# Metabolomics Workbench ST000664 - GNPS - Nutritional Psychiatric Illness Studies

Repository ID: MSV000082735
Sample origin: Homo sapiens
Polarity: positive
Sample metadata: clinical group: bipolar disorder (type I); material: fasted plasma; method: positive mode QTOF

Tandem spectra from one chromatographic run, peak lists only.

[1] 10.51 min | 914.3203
608.858 | 5;
609.865 | 45;
610.872 | 49;
611.878 | 38;
612.884 | 22;
613.889 | 9;
614.893 | 1;
895.863 | 3;
914.324 | 100

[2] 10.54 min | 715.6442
135.116 | 2;
147.117 | 3;
161.132 | 3;
243.210 | 2;
369.351 | 86;
370.354 | 100;
698.592 | 3

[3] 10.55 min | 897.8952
575.498 | 42;
576.502 | 35;
577.510 | 21;
589.513 | 100;
591.530 | 89;
598.592 | 51;
600.511 | 31;
600.605 | 84;
601.512 | 83;
603.531 | 52

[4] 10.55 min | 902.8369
578.519 | 19;
579.522 | 18;
601.514 | 40;
602.519 | 86;
603.523 | 100;
604.535 | 59;
605.538 | 65;
628.536 | 13;
629.539 | 18;
885.776 | 44

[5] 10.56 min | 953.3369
603.531 | 57;
604.533 | 33;
605.535 | 21;
629.550 | 16;
653.546 | 100;
654.553 | 35;
655.564 | 23;
935.796 | 39;
936.798 | 43;
953.332 | 30

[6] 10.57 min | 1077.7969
116.967 | 5;
195.036 | 96;
883.761 | 2;
1077.795 | 100

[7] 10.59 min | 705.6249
59.063 | 40;
147.116 | 14;
175.147 | 11;
184.073 | 16;
203.180 | 13;
215.181 | 12;
243.211 | 23;
273.258 | 17;
369.349 | 97;
705.626 | 100

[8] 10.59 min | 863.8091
563.500 | 52;
564.503 | 100;
566.520 | 17;
576.502 | 20;
577.512 | 24;
578.519 | 36;
589.514 | 23;
590.518 | 53;
603.531 | 18;
604.535 | 43

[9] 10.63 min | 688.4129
215.179 | 3;
233.226 | 2;
367.330 | 9;
369.350 | 100;
483.354 | 4;
653.470 | 3;
671.474 | 5

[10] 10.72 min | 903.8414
578.520 | 6;
601.518 | 14;
602.521 | 28;
603.533 | 58;
604.536 | 100;
605.547 | 13;
606.552 | 25;
629.548 | 4;
630.551 | 8;
886.789 | 10

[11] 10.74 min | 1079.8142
116.969 | 5;
184.075 | 4;
195.036 | 86;
1019.947 | 4;
1079.814 | 100

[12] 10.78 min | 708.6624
59.063 | 100;
60.066 | 6;
369.351 | 32
